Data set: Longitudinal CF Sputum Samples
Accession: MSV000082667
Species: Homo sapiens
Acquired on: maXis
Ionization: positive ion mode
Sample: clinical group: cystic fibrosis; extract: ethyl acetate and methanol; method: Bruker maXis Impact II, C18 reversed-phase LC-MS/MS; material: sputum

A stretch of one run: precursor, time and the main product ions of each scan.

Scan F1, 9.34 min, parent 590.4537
- +++ (25-100%): 104.105 184.072 240.097 587.544 588.546 590.454
- ++ (5-25%): 98.985 106.105 125.000 181.019 182.026 185.073 224.106 417.380

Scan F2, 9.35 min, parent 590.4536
- +++ (25-100%): 124.995 184.071 240.101 587.544 590.457
- ++ (5-25%): 104.106 126.999 133.063 181.027 269.128 310.329 533.374 587.449 588.574

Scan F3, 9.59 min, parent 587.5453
- +++ (25-100%): 587.549
- ++ (5-25%): 124.996 139.042 156.093 181.029 184.075 216.114 277.064 301.135 348.263 373.314 446.370 529.348 568.552

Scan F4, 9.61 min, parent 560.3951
- +++ (25-100%): 181.085 236.128 448.267 560.391
- ++ (5-25%): 99.045 151.071 153.088 177.089 199.092 208.134 336.150 389.267 449.252 558.379

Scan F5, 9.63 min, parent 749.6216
- +++ (25-100%): 184.072
- ++ (5-25%): 185.076 361.274 605.551 606.552 746.605
- + (0-5%): 186.076 747.608

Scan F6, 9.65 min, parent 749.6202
- +++ (25-100%): 184.072
- ++ (5-25%): 185.076 361.274 605.550 606.553 746.605
- + (0-5%): 186.077 389.305 747.606

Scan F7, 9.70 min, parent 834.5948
- +++ (25-100%): 184.073 264.268 492.476 493.480
- ++ (5-25%): 185.075 236.236 282.276 361.272 362.279 462.465 474.469 494.486 816.580 834.595

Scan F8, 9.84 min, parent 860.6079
- +++ (25-100%): 184.072 262.251 518.492 519.495
- ++ (5-25%): 185.076 263.255 280.262 500.482 501.482 520.496 842.601 843.602 856.714 857.718

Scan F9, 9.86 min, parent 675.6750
- +++ (25-100%): 184.071 338.342
- ++ (5-25%): 97.109 98.981 135.114 142.120 155.148 163.145 237.216 293.148 321.312 339.334 450.466 656.614

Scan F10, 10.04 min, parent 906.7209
- +++ (25-100%): 184.072
- ++ (5-25%): 184.108 185.072 353.227 627.531 756.556 792.588 872.661 903.543 904.694 906.724
- + (0-5%): 221.137 710.576 788.612

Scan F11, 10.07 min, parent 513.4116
- +++ (25-100%): 513.412
- ++ (5-25%): 283.266
- + (0-5%): 97.027 115.093 137.052 184.074 193.086 256.268

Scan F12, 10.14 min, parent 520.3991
- +++ (25-100%): 191.107 232.132 250.144 296.147 408.276 520.394
- ++ (5-25%): 146.103 149.094 184.069 190.123 208.129 209.120 278.138 344.308

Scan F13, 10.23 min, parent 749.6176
- +++ (25-100%): 184.072
- ++ (5-25%): 185.075 361.271 605.549 606.552
- + (0-5%): 387.288 746.603 747.603

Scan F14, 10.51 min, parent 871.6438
- +++ (25-100%): 184.073
- ++ (5-25%): 146.984 152.150 162.960 318.178 526.346 687.568 811.559 812.569 813.578 817.599 868.673 869.609 871.644

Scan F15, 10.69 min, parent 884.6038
- +++ (25-100%): 184.070 884.607
- ++ (5-25%): 367.261 389.318 881.701 882.711
- + (0-5%): 185.074 225.122 307.976 309.206 538.523 882.095 882.487

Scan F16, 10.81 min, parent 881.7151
- +++ (25-100%): 184.072
- ++ (5-25%): 185.075 186.075 877.706 878.695 879.706
- + (0-5%): 184.110 213.115 255.161 401.046 520.516 819.613

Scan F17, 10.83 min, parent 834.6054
- +++ (25-100%): 184.071
- ++ (5-25%): 339.284 361.274 474.362 475.372 651.528 652.544 653.536 693.644 695.623 830.683 831.700 832.569 834.601

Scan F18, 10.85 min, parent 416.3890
- +++ (25-100%): 416.388
- ++ (5-25%): 95.083 123.097 150.090 150.137 151.097 193.144 203.124 220.172 318.117
- + (0-5%): 359.230

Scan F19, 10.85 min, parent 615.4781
- +++ (25-100%): 177.086 193.119 337.230
- ++ (5-25%): 152.097 194.121 239.122 309.203 325.245 327.240 338.232 339.232 354.279 469.342 497.402

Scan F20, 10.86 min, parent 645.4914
- +++ (25-100%): 177.087
- ++ (5-25%): 134.846 135.115 193.118 194.118 238.144 256.234 264.273 309.201 332.142 337.235 381.260 397.295 469.352

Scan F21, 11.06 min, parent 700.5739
- +++ (25-100%): 184.072 264.269
- ++ (5-25%): 252.268 265.270 282.279 339.291 502.496 520.511 682.561
- + (0-5%): 266.278 283.283 337.271 504.512 521.510

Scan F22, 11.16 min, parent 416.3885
- +++ (25-100%): 416.389
- ++ (5-25%): 150.092 151.097
- + (0-5%): 122.093 123.150 136.084 166.069 176.104 246.179 254.145 283.257 369.260 371.253

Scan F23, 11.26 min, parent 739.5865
- +++ (25-100%): 184.072 737.475
- ++ (5-25%): 146.983 185.075 308.149 683.498 735.574 736.572
- + (0-5%): 186.076 537.518 559.503 601.521 684.494 737.587

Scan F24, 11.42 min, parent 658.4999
- +++ (25-100%): 656.491 658.503
- ++ (5-25%): 180.072 193.193 209.071 225.069 324.087 370.240 434.228 544.360 545.363 546.367 595.532 656.641

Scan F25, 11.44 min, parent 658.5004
- +++ (25-100%): 656.481 658.502
- ++ (5-25%): 279.193 370.229 544.361 545.361 546.374 547.391
- + (0-5%): 199.093 227.090 227.200 243.088 265.073 265.147

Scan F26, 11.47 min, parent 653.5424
- +++ (25-100%): 262.106 264.121 282.136
- ++ (5-25%): 163.109 179.105 181.132 190.114 192.134 193.143 193.189 195.097 265.102 283.138 305.288

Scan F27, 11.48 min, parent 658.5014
- +++ (25-100%): 546.376 658.504
- ++ (5-25%): 544.367 547.379 656.484
- + (0-5%): 239.203 264.125 266.132 434.246 530.426 626.987 641.596 655.503 656.571

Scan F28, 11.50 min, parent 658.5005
- +++ (25-100%): 658.500
- ++ (5-25%): 434.252 546.379 656.490
- + (0-5%): 179.108 181.095 225.080 322.133 329.096 339.287 416.222 546.585 547.382 656.631

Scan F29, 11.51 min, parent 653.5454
- +++ (25-100%): 192.136 264.121 265.122 282.133
- ++ (5-25%): 184.179 191.124 193.145 211.105 218.117 225.082 236.128 283.136 597.345 651.546

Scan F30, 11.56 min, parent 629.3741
- +++ (25-100%): 629.374
- ++ (5-25%): 179.103 184.073 225.110 237.112 239.148 266.287 287.997 299.065 367.171 386.195 524.280 586.530 612.608

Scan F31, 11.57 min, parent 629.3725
- +++ (25-100%): 629.374
- ++ (5-25%): 106.069 139.078 235.234 241.138 268.300 359.031 494.436 518.338 614.624 627.548
- + (0-5%): 105.066 292.255 552.334

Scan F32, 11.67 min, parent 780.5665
- +++ (25-100%): 184.072
- ++ (5-25%): 361.270 387.281 389.309 577.523 597.499 723.481 736.538
- + (0-5%): 122.107 146.983 364.282 392.289 721.482 724.491

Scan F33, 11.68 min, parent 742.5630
- +++ (25-100%): 184.071
- ++ (5-25%): 121.096 124.995 605.547 683.503 703.466
- + (0-5%): 93.067 164.006 303.229 329.132 337.271 583.503 601.544 603.581

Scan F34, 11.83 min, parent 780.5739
- +++ (25-100%): 184.073
- ++ (5-25%): 146.982 337.274 361.275 362.278 389.302 577.527 597.502 598.473 639.572 721.476 723.491
- + (0-5%): 392.299 599.498

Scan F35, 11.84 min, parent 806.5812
- +++ (25-100%): 184.072
- ++ (5-25%): 146.979 361.271 385.266 387.277 446.344 603.535 604.533 623.493 624.504 625.524 747.483 749.511 804.591

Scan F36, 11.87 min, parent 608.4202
- +++ (25-100%): 608.421
- ++ (5-25%): 268.300
- + (0-5%): 83.080 125.134 130.166 175.106 207.096 281.323 287.313 293.140 295.195 297.127 340.349 395.198

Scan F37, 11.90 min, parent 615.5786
- +++ (25-100%): 615.580
- ++ (5-25%): 133.083 135.078 137.095 198.084 209.122 249.217 353.265 383.297 399.196 547.485 556.304 583.494 613.524

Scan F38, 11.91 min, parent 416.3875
- +++ (25-100%): 416.389
- ++ (5-25%): 93.070 107.082 113.085 127.109 150.090 151.094 161.102 245.089 255.137 283.112

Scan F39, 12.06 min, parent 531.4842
- +++ (25-100%): 531.487
- ++ (5-25%): 174.112 201.050 236.123 283.263 284.268 345.206 384.367 385.181 398.142
- + (0-5%): 149.089 295.110 325.156 529.394

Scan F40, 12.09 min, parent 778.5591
- +++ (25-100%): 184.072 185.076 597.485 721.474
- ++ (5-25%): 146.981 385.268 387.282 389.303 575.499 599.489 723.485 774.646 775.539 776.546

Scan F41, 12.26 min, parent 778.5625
- +++ (25-100%): 184.071 721.472
- ++ (5-25%): 146.981 185.074 361.277 363.281 385.271 389.309 392.289 575.495 597.483 598.491 599.502 723.484

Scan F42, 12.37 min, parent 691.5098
- +++ (25-100%): 689.498 691.511
- ++ (5-25%): 184.073 297.136 320.224 577.371 579.380 689.588
- + (0-5%): 150.084 197.064 247.203 249.265 373.205 506.330

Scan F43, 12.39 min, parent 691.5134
- +++ (25-100%): 689.492 691.513
- ++ (5-25%): 184.072 185.133 449.243 579.379
- + (0-5%): 124.116 136.121 147.101 491.227 577.369 579.418 689.557 689.604

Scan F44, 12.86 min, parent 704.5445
- +++ (25-100%): 184.072 339.287 462.282
- ++ (5-25%): 279.265 286.146 304.153 322.163 332.148 340.289 350.162 434.295 463.281 574.406 704.541

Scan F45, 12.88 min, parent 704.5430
- +++ (25-100%): 184.073 339.285 350.160
- ++ (5-25%): 190.120 245.116 286.141 304.158 305.156 313.277 322.162 340.292 434.285 462.287 563.529

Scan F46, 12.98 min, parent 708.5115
- +++ (25-100%): 184.072 495.266 551.329 552.331 607.394 608.388 663.459 664.454
- ++ (5-25%): 184.112 186.076 439.202 496.263 553.346 609.402

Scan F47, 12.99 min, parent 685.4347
- +++ (25-100%): 685.435
- + (0-5%): 439.203 496.272 497.267 552.329 553.332 608.399 609.400 664.457 665.452

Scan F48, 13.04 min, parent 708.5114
- +++ (25-100%): 495.266 551.329 552.332 607.391 608.394 663.454 664.458
- ++ (5-25%): 184.074 439.201 496.267 553.337 609.398 665.462
- + (0-5%): 497.274

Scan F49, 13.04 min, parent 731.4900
- +++ (25-100%): 184.073
- ++ (5-25%): 337.276 339.288 340.291 686.438 687.443 688.442
- + (0-5%): 185.077 390.273 568.564 591.562 669.483

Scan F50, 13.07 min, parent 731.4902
- +++ (25-100%): 184.072
- ++ (5-25%): 337.271 339.287 340.291 686.437 687.445
- + (0-5%): 95.087 97.060 185.075 308.300 338.281 392.286 589.553 688.452

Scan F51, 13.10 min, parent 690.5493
- +++ (25-100%): 687.443 688.443
- ++ (5-25%): 184.073 686.439

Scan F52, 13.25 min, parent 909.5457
- +++ (25-100%): 184.071 247.167 283.019 909.549
- ++ (5-25%): 124.085 125.087 284.019 627.534 628.533 629.544 630.563 649.514 651.530 907.526

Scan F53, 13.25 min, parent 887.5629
- +++ (25-100%): 184.072 283.018 341.309 627.534 628.544 629.539
- ++ (5-25%): 185.077 339.289 603.532 605.572 606.549 625.514 885.547 887.559

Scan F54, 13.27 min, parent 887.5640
- +++ (25-100%): 184.075 283.019 627.538 628.544
- ++ (5-25%): 284.021 341.310 342.302 603.533 605.548 626.507 629.549 631.547 885.548 887.561

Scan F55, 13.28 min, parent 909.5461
- +++ (25-100%): 184.072 283.017 629.553 909.552
- ++ (5-25%): 184.115 247.167 284.021 627.539 628.536 630.553 631.561 649.515 906.730 907.528

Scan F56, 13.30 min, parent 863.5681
- +++ (25-100%): 184.070 603.532 604.535 605.552
- ++ (5-25%): 129.101 153.126 207.999 283.015 601.523 601.553 602.512 605.604 606.551 794.507

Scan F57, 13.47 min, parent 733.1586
- +++ (25-100%): 184.072
- ++ (5-25%): 129.100 215.138 217.134 339.290 340.288 393.285 589.562 590.556 591.571 648.223 692.892 731.226 733.158

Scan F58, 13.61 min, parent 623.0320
- +++ (25-100%): 540.004 623.033
- ++ (5-25%): 120.982 155.080 239.117 247.993 353.955 358.855 389.043 393.968 416.349 438.803 535.301 558.021

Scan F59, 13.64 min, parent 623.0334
- +++ (25-100%): 250.940 540.001 558.013 623.030
- ++ (5-25%): 131.976 204.889 263.245 393.962 445.750 446.485 478.998 506.239 540.747 554.226
